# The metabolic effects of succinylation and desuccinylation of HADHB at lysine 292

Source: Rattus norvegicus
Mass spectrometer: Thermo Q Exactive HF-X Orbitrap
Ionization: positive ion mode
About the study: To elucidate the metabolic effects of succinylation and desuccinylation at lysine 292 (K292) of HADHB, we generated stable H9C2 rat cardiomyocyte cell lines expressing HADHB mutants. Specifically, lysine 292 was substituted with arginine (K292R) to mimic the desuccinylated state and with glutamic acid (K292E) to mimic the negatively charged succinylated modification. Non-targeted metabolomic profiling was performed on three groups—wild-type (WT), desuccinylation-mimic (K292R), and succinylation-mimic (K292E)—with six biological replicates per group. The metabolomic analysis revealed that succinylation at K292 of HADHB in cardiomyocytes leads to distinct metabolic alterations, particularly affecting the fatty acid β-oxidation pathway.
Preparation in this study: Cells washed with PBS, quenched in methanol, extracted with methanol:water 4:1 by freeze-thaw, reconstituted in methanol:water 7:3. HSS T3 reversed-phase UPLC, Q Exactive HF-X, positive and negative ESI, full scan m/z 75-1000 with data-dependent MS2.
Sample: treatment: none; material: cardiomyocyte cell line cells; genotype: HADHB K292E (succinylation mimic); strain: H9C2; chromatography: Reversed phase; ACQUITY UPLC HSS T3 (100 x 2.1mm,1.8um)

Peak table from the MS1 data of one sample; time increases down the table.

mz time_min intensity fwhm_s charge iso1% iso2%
419.9997 1.54 1.4e6 11 - - -
150.0549 1.54 1.3e6 6 - - -
93.6023 1.55 7.6e6 7 - - -
130.4923 1.55 2.0e6 49 - - -
109.0227 1.55 2.0e6 8 - - -
379.1365 1.55 1.4e6 10 - - -
246.1454 1.55 1.1e6 12 - - -
152.9949 1.55 1.0e6 16 - - -
268.1578 1.57 2.3e6 6 - - -
102.5360 1.57 1.7e6 10 - - -
111.5224 1.58 1.6e6 13 - - -
268.9979 1.58 1.5e6 13 - - -
146.0193 1.58 1.2e6 7 - - -
208.0052 1.59 2.3e6 54 - - -
111.0922 1.59 1.1e6 25 - - -
85.5908 1.60 1.5e6 8 - - -
219.0408 1.60 1.3e6 9 - - -
135.0033 1.60 1.0e6 5 - - -
111.9846 1.60 9.8e5 5 - - -
88.0400 1.62 3.4e6 102 - - -
260.1609 1.62 3.1e6 13 - - -
108.0450 1.62 1.4e6 43 - - -
658.8902 1.62 1.1e6 13 - - -
164.0295 1.62 1.1e6 5 - - -
229.1428 1.62 1.0e6 4 - - -
195.0058 1.63 3.0e6 81 - - -
536.1649 1.63 1.7e6 13 - - -
201.0887 1.63 1.5e6 32 - - -
256.2632 1.63 1.3e6 4 - - -
158.0127 1.63 1.3e6 27 - - -
222.1702 1.63 1.2e6 23 - - -
171.0632 1.63 1.1e6 5 - - -
98.0606 1.63 1.1e6 4 - - -
181.1221 1.63 1.0e6 11 - - -
226.0974 1.63 1.0e6 4 - - -
217.0685 1.63 9.5e5 5 - - -
210.0095 1.63 9.2e5 5 - - -
199.1690 1.64 3.9e6 102 - - -
99.0809 1.64 2.2e6 46 - - -
444.0321 1.64 2.0e6 33 - - -
145.1224 1.64 1.2e6 23 - - -
295.1292 1.64 1.1e6 10 - - -
195.0999 1.64 1.1e6 10 - - -
243.1343 1.64 9.1e5 7 - - -
90.5266 1.65 6.4e6 93 - - -
93.0704 1.65 2.5e6 11 - - -
107.0858 1.65 1.7e6 58 - - -
139.0755 1.65 1.3e6 24 - - -
98.9882 1.65 1.2e6 6 - - -
203.0525 1.65 9.8e5 6 - - -
186.0346 1.67 7.3e6 47 - - -
130.0866 1.67 2.9e6 25 - - -
144.9824 1.67 1.4e6 7 - - -
85.0765 1.68 2.8e6 5 - - -
113.0602 1.68 2.4e6 46 - - -
405.0094 1.68 2.1e6 25 - - -
519.1358 1.68 2.0e6 8 - - -
144.0239 1.68 1.2e6 10 - - -
171.1381 1.68 1.1e6 13 - - -
196.9610 1.68 9.8e5 5 - - -
173.9847 1.69 3.3e6 46 - - -
224.1283 1.69 3.2e6 30 - - -
129.0914 1.69 2.2e6 71 - - -
126.0553 1.69 2.1e6 62 - - -
196.0039 1.69 2.1e6 72 - - -
90.0919 1.69 1.9e6 47 - - -
129.0546 1.69 1.6e6 13 - - -
184.0831 1.69 1.6e6 10 - - -
221.0924 1.69 1.5e6 5 - - -
121.1014 1.69 1.4e6 11 - - -
169.0858 1.69 1.1e6 5 - - -
164.0742 1.70 4.8e6 13 - - -
330.0092 1.70 2.9e6 16 - - -
88.1127 1.70 1.5e6 10 - - -
83.0498 1.70 1.3e6 8 - - -
171.1005 1.70 1.2e6 26 - - -
100.9888 1.70 9.4e5 7 - - -
150.0269 1.71 3.4e6 99 - - -
181.9929 1.71 2.3e6 26 - - -
122.0605 1.71 1.2e6 12 - - -
187.1443 1.73 5.2e6 19 - - -
144.0657 1.73 2.3e6 66 - - -
134.0271 1.73 2.0e6 11 - - -
371.1008 1.73 1.6e6 30 - - -
139.9879 1.73 1.5e6 28 - - -
121.0783 1.74 3.0e6 8 - - -
211.0534 1.74 2.8e6 11 - - -
140.0686 1.74 2.0e6 58 - - -
112.8959 1.74 1.6e6 18 - - -
167.0833 1.75 7.5e6 9 - - -
272.1102 1.75 3.8e6 7 - - -
204.0870 1.75 2.7e6 11 - - -
99.0447 1.75 2.7e6 32 - - -
120.0946 1.75 2.5e6 10 - - -
165.5238 1.75 1.7e6 8 - - -
380.1495 1.75 1.5e6 10 - - -
85.0655 1.75 1.2e6 27 - - -
83.0648 1.75 1.2e6 4 - - -
139.9823 1.75 1.1e6 10 - - -
250.1285 1.76 2.9e6 7 - - -
128.0710 1.76 2.2e6 42 - - -
186.0758 1.76 2.0e6 15 - - -
142.0265 1.76 1.9e6 11 - - -
144.0805 1.78 8.7e6 10 1 19 -
93.0704 1.78 7.0e6 10 - - -
121.0650 1.78 5.6e6 10 - - -
203.1394 1.78 5.5e6 13 - - -
102.0469 1.78 5.4e6 8 - - -
185.0490 1.78 4.3e6 10 - - -
105.0703 1.78 3.6e6 11 - - -
140.0021 1.78 2.4e6 56 - - -
88.0222 1.78 1.9e6 9 - - -
148.0756 1.78 1.7e6 10 - - -
165.0513 1.78 1.5e6 124 - - -
280.0269 1.78 1.5e6 11 - - -
119.0735 1.79 5.0e6 10 - - -
214.9876 1.79 4.3e6 47 - - -
190.0864 1.79 3.8e6 7 - - -
226.0242 1.79 2.7e6 10 - - -
209.0918 1.79 2.6e6 11 - - -
262.8080 1.79 2.5e6 5 - - -
99.5126 1.79 2.1e6 8 - - -
166.6449 1.79 2.0e6 6 - - -
166.6520 1.79 1.7e6 10 - - -
115.0392 1.79 1.6e6 28 - - -
94.1040 1.80 2.9e6 6 - - -
94.0457 1.80 2.9e6 32 - - -
77.0393 1.80 2.6e6 13 - - -
207.1129 1.80 2.5e6 8 - - -
157.1223 1.80 2.0e6 28 - - -
165.5307 1.80 1.8e6 10 - - -
242.1153 1.80 1.5e6 6 - - -
102.1198 1.80 1.4e6 16 - - -
182.0813 1.80 1.3e6 19 - - -
166.1080 1.81 5.6e6 9 - - -
121.0786 1.81 3.4e6 5 - - -
519.1358 1.81 1.8e6 12 - - -
79.0549 1.81 1.5e6 13 - - -
112.0510 1.81 1.4e6 12 - - -
96.9224 1.81 1.2e6 13 - - -
102.1115 1.81 1.1e6 20 - - -
166.0598 1.83 3.0e6 3 - - -
237.0867 1.83 1.8e6 4 - - -
123.1001 1.83 1.7e6 16 - - -
519.1421 1.83 1.5e6 7 - - -
181.1224 1.83 1.5e6 10 - - -
83.0862 1.83 1.4e6 4 - - -
183.0809 1.84 6.6e6 75 - - -
633.7868 1.84 4.3e6 9 2 63 -
129.0544 1.84 1.7e6 19 - - -
206.0561 1.84 1.2e6 10 - - -
171.1006 1.84 1.1e6 24 - - -
139.9824 1.84 1.1e6 23 - - -
191.1047 1.84 7.8e5 3 - - -
127.0502 1.85 9.7e6 8 - - -
109.0452 1.85 2.3e6 6 - - -
360.2014 1.85 2.3e6 4 - - -
120.9663 1.85 1.7e6 11 - - -
265.0796 1.85 1.5e6 6 - - -
132.0658 1.85 1.3e6 25 - - -
215.1639 1.85 1.2e6 7 - - -
211.1075 1.85 1.2e6 5 - - -
225.1181 1.85 1.1e6 6 - - -
183.0632 1.85 8.6e5 13 - - -
145.1222 1.85 8.5e5 22 - - -
219.0417 1.85 7.8e5 10 - - -
280.1290 1.86 4.6e6 9 - - -
268.0697 1.86 2.3e6 3 - - -
169.0610 1.86 2.0e6 22 - - -
206.9918 1.86 1.2e6 24 - - -
371.1008 1.86 1.1e6 26 - - -
158.0129 1.86 1.0e6 17 - - -
163.1242 1.86 1.0e6 4 - - -
224.0398 1.86 7.2e5 4 - - -
343.8648 1.88 2.9e6 5 3 40 -
328.1385 1.88 2.6e6 9 - - -
286.6703 1.88 2.0e6 4 - - -
310.1291 1.88 1.1e6 8 - - -
658.8902 1.88 1.1e6 26 - - -
123.0807 1.88 9.5e5 24 - - -
153.0411 1.88 9.0e5 16 - - -
137.0712 1.88 8.8e5 7 - - -
173.1173 1.88 7.2e5 13 - - -
215.0485 1.89 7.7e6 16 1 13 -
221.0925 1.89 2.1e6 7 - - -
235.1146 1.89 1.3e6 5 - - -
134.0451 1.89 1.1e6 25 - - -
153.0913 1.89 1.1e6 26 - - -
271.6683 1.89 9.7e5 5 - - -
369.3516 1.89 9.4e5 24 - - -
426.9908 1.89 7.5e5 10 - - -
239.0903 1.90 1.8e6 7 - - -
177.1022 1.90 1.6e6 8 - - -
180.1177 1.90 1.5e6 6 - - -
201.0888 1.90 1.5e6 24 - - -
347.1922 1.90 1.4e6 10 - - -
348.9906 1.90 1.2e6 20 - - -
161.0808 1.90 1.2e6 10 - - -
185.1535 1.90 8.6e5 11 - - -
75.0573 1.90 7.8e5 5 - - -
115.0505 1.90 7.7e5 6 - - -
229.1433 1.90 7.3e5 7 - - -
87.0810 1.90 7.0e5 5 - - -
123.0448 1.90 6.7e5 8 - - -
302.1439 1.91 1.9e6 22 - - -
224.6316 1.91 1.7e6 5 - - -
261.0879 1.91 1.1e6 24 - - -
251.0003 1.91 1.0e6 22 - - -
110.0253 1.91 8.2e5 13 - - -
279.1334 1.91 8.1e5 7 - - -
339.5025 1.93 5.9e6 5 3 51 -
610.1866 1.93 1.4e6 21 - - -
369.5449 1.93 1.3e6 5 - - -
79.5869 1.93 1.1e6 11 - - -
394.1341 1.93 7.5e5 9 - - -
612.1817 1.93 6.8e5 5 - - -
215.9807 1.93 6.6e5 10 - - -
591.9813 1.94 3.6e6 42 - - -
243.1341 1.94 1.8e6 10 - - -
281.1070 1.94 1.6e6 5 - - -
174.9538 1.94 1.0e6 25 - - -
289.0901 1.94 9.3e5 4 - - -
261.1441 1.95 3.8e6 10 - - -
257.4093 1.95 2.8e6 10 - - -
283.0880 1.95 2.4e6 6 - - -
151.0617 1.95 1.5e6 19 - - -
253.1438 1.95 1.1e6 4 - - -
231.0836 1.95 1.0e6 7 - - -
149.0962 1.95 9.1e5 7 - - -
240.1089 1.95 9.1e5 23 - - -
195.1004 1.95 8.6e5 6 - - -
593.1573 1.95 8.4e5 22 - - -
175.0866 1.96 1.8e6 7 - - -
122.0595 1.96 1.1e6 10 - - -
226.0972 1.96 8.7e5 17 - - -
549.9666 1.96 8.2e5 5 - - -
396.0909 1.98 4.3e6 11 1 21 -
257.6607 1.98 1.8e6 6 - - -
208.6474 1.98 1.4e6 6 - - -
83.0499 1.98 1.1e6 31 - - -
85.0510 1.98 7.3e5 8 - - -
497.1150 1.99 2.8e6 8 2 37 -
234.0799 1.99 2.5e6 12 - - -
82.0657 1.99 1.4e6 16 - - -
206.0404 1.99 8.9e5 11 - - -
174.1127 1.99 8.1e5 11 - - -
165.0909 1.99 7.5e5 17 - - -
93.5988 1.99 7.2e5 12 - - -
201.1599 2.00 5.2e6 5 - - -
174.1487 2.00 2.3e6 6 - - -
263.0695 2.00 1.8e6 10 - - -
372.0145 2.00 1.2e6 9 - - -
256.2637 2.00 9.4e5 22 - - -
391.2855 2.00 8.7e5 6 - - -
120.0447 2.00 7.0e5 7 - - -
521.1351 2.00 7.0e5 4 - - -
344.5820 2.01 4.2e6 9 2 39 -
362.0592 2.01 1.9e6 10 - - -
384.0404 2.01 1.3e6 11 - - -
124.0760 2.01 1.1e6 16 - - -
253.1184 2.01 9.7e5 5 - - -
405.8589 2.01 8.8e5 3 - - -
96.0454 2.01 7.9e5 15 - - -
688.1554 2.03 7.9e6 8 1 20 -
196.0969 2.03 7.2e6 5 - - -
264.0815 2.03 5.8e6 10 - - -
94.1039 2.03 2.7e6 7 - - -
158.0353 2.03 2.3e6 8 - - -
256.7889 2.03 2.3e6 9 3 42 -
100.1126 2.03 1.3e6 10 - - -
124.0591 2.03 1.0e6 13 - - -
101.0797 2.03 1.0e6 11 - - -
357.0975 2.03 1.0e6 12 - - -
335.2791 2.03 9.8e5 24 - - -
310.0139 2.03 9.6e5 7 - - -
185.1010 2.03 9.6e5 7 - - -
340.1699 2.03 8.6e5 5 - - -
150.1277 2.03 8.3e5 7 - - -
493.1469 2.03 7.6e5 4 - - -
280.0566 2.03 7.2e5 4 - - -
461.2127 2.04 7.7e6 7 1 22 -
178.5490 2.04 3.1e6 9 - - -
354.0778 2.04 2.8e6 10 - - -
85.5909 2.04 2.6e6 16 - - -
710.1396 2.04 1.7e6 7 - - -
180.1366 2.04 1.1e6 10 - - -
247.0765 2.04 1.1e6 9 - - -
460.1939 2.05 9.5e6 5 - - -
459.7469 2.05 5.8e6 4 2 45 -
247.1289 2.05 5.6e6 11 1 13 -
170.5624 2.05 2.6e6 7 - - -
212.1497 2.05 2.5e6 6 - - -
177.0638 2.05 1.4e6 11 - - -
780.0279 2.05 1.3e6 7 - - -
313.1410 2.05 1.1e6 4 - - -
282.1196 2.05 1.0e6 13 - - -
179.5495 2.05 9.6e5 6 - - -
150.0494 2.05 7.6e5 6 - - -
95.0690 2.05 7.3e5 22 - - -
184.0970 2.06 7.1e6 9 - - -
258.0750 2.06 3.3e6 8 - - -
331.0023 2.06 2.6e6 188 - - -
233.0789 2.06 2.4e6 8 - - -
459.1859 2.06 9.8e5 3 - - -
294.9778 2.06 8.2e5 11 - - -
142.0864 2.06 7.9e5 12 - - -
194.0382 2.08 1.5e6 6 - - -
171.1378 2.08 1.4e6 19 - - -
644.1016 2.08 1.4e6 5 - - -
317.1141 2.08 1.2e6 15 - - -
315.0640 2.08 1.1e6 10 - - -
644.3034 2.08 9.6e5 4 - - -
159.0547 2.08 8.7e5 5 - - -
206.0558 2.08 7.3e5 6 - - -
127.0869 2.08 7.1e5 6 - - -
215.1754 2.09 1.5e6 5 - - -
161.0806 2.09 1.0e6 10 - - -
137.0712 2.09 8.0e5 5 - - -
149.0963 2.09 7.5e5 10 - - -
223.0963 2.09 6.6e5 9 - - -
308.1780 2.10 2.0e6 3 - - -
305.1843 2.10 1.2e6 5 - - -
141.1390 2.10 8.0e5 6 - - -
629.9411 2.10 6.9e5 5 - - -
186.9956 2.11 3.3e6 35 - - -
223.1070 2.11 3.2e6 13 - - -
187.0951 2.11 1.7e6 10 - - -
519.1422 2.11 1.6e6 10 - - -
217.1802 2.11 1.0e6 19 - - -
94.1038 2.13 2.3e6 6 - - -
85.5908 2.13 2.3e6 3 - - -
268.9980 2.13 1.8e6 12 - - -
308.4300 2.13 9.4e5 9 - - -
197.0791 2.13 8.9e5 21 - - -
620.9346 2.14 6.2e6 49 - - -
516.2287 2.14 2.9e6 6 2 34 -
309.6636 2.14 1.9e6 5 - - -
423.9001 2.14 1.5e6 5 - - -
152.0166 2.14 1.3e6 29 - - -
354.5356 2.14 1.2e6 3 - - -
115.0868 2.14 1.1e6 11 - - -
185.1538 2.14 9.0e5 9 - - -
198.0976 2.14 8.9e5 19 - - -
128.1433 2.15 3.3e6 207 - - -
232.1743 2.15 1.9e6 6 - - -
274.0918 2.15 1.8e6 6 - - -
255.1708 2.15 1.3e6 6 - - -
292.1028 2.15 9.0e5 7 - - -
163.0752 2.15 8.0e5 9 - - -
296.1687 2.15 7.9e5 5 - - -
310.1139 2.15 7.8e5 9 - - -
251.0470 2.15 7.8e5 7 - - -
183.1010 2.15 7.3e5 19 - - -
186.1971 2.15 6.8e5 5 - - -
267.1343 2.16 2.4e6 5 - - -
124.0590 2.16 9.5e5 8 - - -
111.5191 2.16 9.3e5 6 - - -
158.0813 2.16 8.0e5 14 - - -
568.9560 2.16 6.9e5 5 - - -
392.1478 2.18 6.2e6 7 1 21 -
237.1234 2.18 1.8e6 10 - - -
716.3140 2.18 1.4e6 5 - - -
574.1633 2.18 1.1e6 4 - - -
228.1289 2.18 9.9e5 10 - - -
127.1233 2.18 9.0e5 21 - - -
191.1048 2.18 8.2e5 7 - - -
288.5856 2.18 7.9e5 4 - - -
97.5149 2.18 7.8e5 7 - - -
146.9808 2.18 7.2e5 5 - - -
262.9068 2.18 6.9e5 8 - - -
508.0050 2.19 7.2e6 40 1 15 -
287.5850 2.19 5.2e6 7 2 37 -
250.0935 2.19 9.6e5 4 - - -
304.2229 2.19 8.1e5 4 - - -
115.0949 2.19 7.9e5 19 - - -
158.0130 2.19 7.4e5 4 - - -
162.0761 2.19 6.8e5 10 - - -
663.6551 2.20 3.6e6 3 3 81 -
223.0213 2.20 3.4e6 7 - - -
258.6630 2.20 2.8e6 5 - - -
154.1225 2.20 2.3e6 8 - - -
472.1565 2.20 1.6e6 4 - - -
240.4781 2.20 1.4e6 8 - - -
122.5474 2.20 1.3e6 19 - - -
96.0814 2.20 1.3e6 3 - - -
152.9949 2.20 9.8e5 25 - - -
177.0776 2.20 9.4e5 5 - - -
229.1438 2.20 8.1e5 12 - - -
229.1550 2.21 5.0e6 13 - - -
280.1630 2.21 3.5e6 119 - - -
243.1831 2.21 1.5e6 6 - - -
97.0766 2.21 1.4e6 7 - - -
332.1822 2.21 1.3e6 7 - - -
112.0999 2.21 1.1e6 3 - - -
150.0913 2.21 1.0e6 4 - - -
219.1746 2.21 9.5e5 22 - - -
138.0550 2.21 9.4e5 6 - - -
529.9844 2.23 1.7e6 25 - - -
111.0921 2.23 1.4e6 6 - - -
611.1829 2.23 1.1e6 26 - - -
